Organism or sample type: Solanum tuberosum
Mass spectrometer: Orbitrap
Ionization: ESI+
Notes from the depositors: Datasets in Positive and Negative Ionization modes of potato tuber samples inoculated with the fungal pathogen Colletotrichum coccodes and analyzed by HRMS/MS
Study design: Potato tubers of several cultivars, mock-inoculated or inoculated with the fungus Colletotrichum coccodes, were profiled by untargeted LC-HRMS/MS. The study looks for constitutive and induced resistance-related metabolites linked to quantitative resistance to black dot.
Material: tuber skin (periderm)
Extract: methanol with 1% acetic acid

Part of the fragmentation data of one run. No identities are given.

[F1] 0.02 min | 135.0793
       mass  norm. int.
=======================
     83.025        3.87
     84.033       13.20
     93.045      100.00
     94.053       83.11
    135.079       62.50

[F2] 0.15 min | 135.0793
       mass  norm. int.
=======================
     83.025        3.82
     84.033       13.62
     93.045      100.00
     94.053       86.08
    135.079       62.11

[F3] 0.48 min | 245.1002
       mass  norm. int.
=======================
    215.781        6.34
    245.100      100.00

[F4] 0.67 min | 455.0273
       mass  norm. int.
=======================
    135.044       13.65
    145.029       12.27
    163.039      100.00
    164.042        5.53
    234.969       11.60
    252.979       29.76
    276.977        7.48
    302.994        5.98
    326.997        3.50
    330.990        7.09
    363.016        6.43
    391.009        3.28
    409.021       25.81

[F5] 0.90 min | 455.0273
       mass  norm. int.
=======================
    135.044       13.39
    145.029       11.79
    163.039      100.00
    164.043        4.38
    234.969       11.78
    252.979       21.86
    276.977        4.07
    302.995        6.32
    317.086        4.60
    330.990        4.97
    335.096        4.86
    363.015        4.46
    391.011        3.88
    409.021       23.67

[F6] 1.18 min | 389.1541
       mass  norm. int.
=======================
    120.081      100.00
    131.049        3.21
    149.059        3.03
    164.070        4.47
    166.086       75.93
    210.075       12.02

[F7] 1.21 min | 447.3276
       mass  norm. int.
=======================
     98.096        3.34
     99.100        0.97
    117.033        2.26
    145.028       12.49
    146.031        5.78
    147.034        3.63
    177.054       31.05
    178.057       15.52
    179.059       12.60
    447.328      100.00

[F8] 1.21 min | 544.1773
       mass  norm. int.
=======================
     51.032        3.23
     91.962        4.32
    145.028       11.34
    177.054       35.64
    248.982        4.93
    251.090        6.14
    265.985        5.67
    340.022        9.45
    359.086        4.53
    382.124       16.33
    544.177      100.00

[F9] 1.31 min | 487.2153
       mass  norm. int.
=======================
     72.081        1.75
    123.044        1.95
    145.028        5.46
    146.031        3.97
    165.054        1.85
    166.057        2.30
    177.054       11.74
    178.058        7.77
    222.112       10.38
    223.115        7.51
    333.078       10.05
    335.093        3.94
    355.170        3.71
    487.210      100.00

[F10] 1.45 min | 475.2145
       mass  norm. int.
=======================
     91.969        2.52
    123.044        5.37
    165.054        3.27
    177.054        3.27
    222.112       11.28
    223.115       11.08
    329.156        3.24
    343.167        2.35
    353.193       10.67
    371.166        3.70
    371.204       39.58
    415.192        5.00
    442.960        2.77
    475.211      100.00

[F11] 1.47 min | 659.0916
       mass  norm. int.
=======================
    145.028       19.93
    146.996       17.86
    177.054       37.16
    190.986       10.07
    225.043       11.87
    251.022       19.71
    269.033       70.56
    287.044      100.00
    323.044       10.68
    341.054       18.43
    349.021        9.91
    445.078       11.68
    463.091       33.23
    465.036       10.22

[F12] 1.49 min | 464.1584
       mass  norm. int.
=======================
    103.055       11.38
    131.049      100.00
    163.075       49.22

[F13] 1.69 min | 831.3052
       mass  norm. int.
=======================
     74.057        5.93
     76.102        7.59
     91.970       15.80
    177.054       14.88
    177.983        7.40
    189.052       15.10
    205.046       35.21
    207.063        8.09
    327.883        6.79
    367.098        9.34
    380.886        6.88
    442.158        9.69
    669.247       27.69
    831.304      100.00

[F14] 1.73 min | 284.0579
       mass  norm. int.
=======================
     72.938        4.28
     90.948        3.45
    134.974        3.79
    144.995        5.36
    146.974        3.31
    168.995        3.92
    187.005       10.12
    205.017        3.31
    225.021        9.15
    243.031        5.48
    261.042      100.00
    279.052       10.42
    284.058        3.16

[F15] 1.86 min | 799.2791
       mass  norm. int.
=======================
     74.081        7.37
    103.083        5.43
    121.065       11.60
    175.036        7.23
    254.830        6.66
    273.238        6.67
    504.252        7.93
    542.604        8.25
    586.549        8.18
    637.220       17.65
    799.279      100.00

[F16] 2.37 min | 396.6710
       mass  norm. int.
=======================
     56.966       15.14
    131.002       12.96
    135.080      100.00
    136.084       52.54
    137.087       16.54
    171.057       16.50
    180.062       50.78
    208.075       79.10
    209.117       62.65
    210.121       69.58
    211.124       47.02
    217.080       14.50
    225.043       14.87
    396.672       47.66

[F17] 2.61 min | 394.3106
       mass  norm. int.
=======================
     98.097        4.79
    114.888        0.58
    135.080       10.23
    173.869        0.56
    174.066        0.50
    209.117       13.35
    377.196        0.81
    394.310      100.00

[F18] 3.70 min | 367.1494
       mass  norm. int.
=======================
    125.148        1.71
    202.010        1.86
    331.172        3.61
    367.149      100.00

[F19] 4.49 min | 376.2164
       mass  norm. int.
=======================
     56.011        5.66
     56.966        6.12
    118.859        4.71
    146.870        4.44
    317.179       28.61
    335.151        9.89
    335.189      100.00
    348.137        5.98
    353.201       32.59
    356.007        5.22

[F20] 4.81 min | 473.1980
       mass  norm. int.
=======================
    107.973        2.82
    154.942        8.31
    162.085        3.01
    172.952       31.86
    190.963       25.49
    210.968        6.12
    228.978       22.91
    230.994        2.95
    310.215        3.26
    319.194        9.34
    337.204       17.07
    421.466        3.16
    455.182       12.20
    473.197      100.00

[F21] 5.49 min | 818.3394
       mass  norm. int.
=======================
     57.034       29.69
     94.875        5.15
    131.034      100.00
    135.081        5.70
    158.091        4.82
    173.097       23.88
    219.102        6.29
    265.108       32.01
    336.175        5.08
    356.097        5.24
    466.490        4.91
    529.397        5.09
    577.245       11.91
    818.332       17.59

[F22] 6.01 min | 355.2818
       mass  norm. int.
=======================
     64.903        5.20
     73.979        5.58
    218.868       10.03
    308.899       27.69
    331.915        9.05
    355.280      100.00

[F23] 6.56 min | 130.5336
       mass  norm. int.
=======================
     77.999        4.28
     84.045        5.02
     87.005      100.00
     96.010       20.91
    113.964       27.86

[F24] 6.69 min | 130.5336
       mass  norm. int.
=======================
     77.999        4.32
     87.005      100.00
     96.010       19.51
    113.964       24.10

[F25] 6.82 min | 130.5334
       mass  norm. int.
=======================
     72.082        3.38
     77.999        4.09
     87.005      100.00
     96.010       18.60
    113.964       22.69

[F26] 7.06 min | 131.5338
       mass  norm. int.
=======================
     62.930        9.61
     78.999        3.10
     85.077        3.27
     86.097        4.35
     88.005       76.61
     97.010      100.00
    106.015       11.18
    111.021        4.70
    115.964       21.67
    116.972        8.83
    121.966        7.54

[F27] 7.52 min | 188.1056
       mass  norm. int.
=======================
     65.027       11.62
    106.053       37.62
    107.061       12.30
    121.966       19.07
    123.965       18.19
    123.982       30.15
    146.998       17.00
    147.066       20.29
    147.079       28.25
    161.082        7.72
    165.008      100.00
    165.077        4.93
    175.004        5.36
    188.106        6.70

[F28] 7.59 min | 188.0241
       mass  norm. int.
=======================
     62.930        4.71
     65.027        8.27
    106.040        4.46
    106.053       30.66
    107.061       11.22
    121.966       16.86
    123.964       15.31
    123.982       26.88
    146.997       13.87
    147.066       18.21
    147.079       20.54
    161.082        4.75
    165.008      100.00
    175.004        4.89

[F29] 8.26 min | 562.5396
       mass  norm. int.
=======================
     89.060      100.00
     90.977       11.45
    133.086       36.55
    149.810        6.21
    195.122       81.74
    323.837        7.23
    363.309        7.04
    390.235        6.63
    497.727        6.67
    562.537       16.36

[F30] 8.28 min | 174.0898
       mass  norm. int.
=======================
     65.027       10.44
     92.037       66.26
    106.053       10.82
    107.048        2.92
    111.056        2.73
    132.055        3.34
    133.063       50.10
    147.079        8.80
    174.090      100.00

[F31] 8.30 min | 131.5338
       mass  norm. int.
=======================
     62.930       14.53
     78.999        3.00
     85.077        3.55
     86.097        3.52
     88.005       70.02
     89.941        3.49
     91.030      100.00
     97.010       85.35
    106.015        9.23
    107.951        4.66
    115.964       19.09
    116.972        7.59
    121.966       12.09

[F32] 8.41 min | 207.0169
       mass  norm. int.
=======================
    115.964      100.00
    116.972       12.39
    133.974       52.83
    156.990        4.34
    184.001       18.20

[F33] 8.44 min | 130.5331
       mass  norm. int.
=======================
     77.999        3.95
     87.004      100.00
     96.009       13.32
    113.964       25.78

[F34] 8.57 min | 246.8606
       mass  norm. int.
=======================
    190.063       11.55
    208.883       15.50
    219.090      100.00
    226.893       48.39
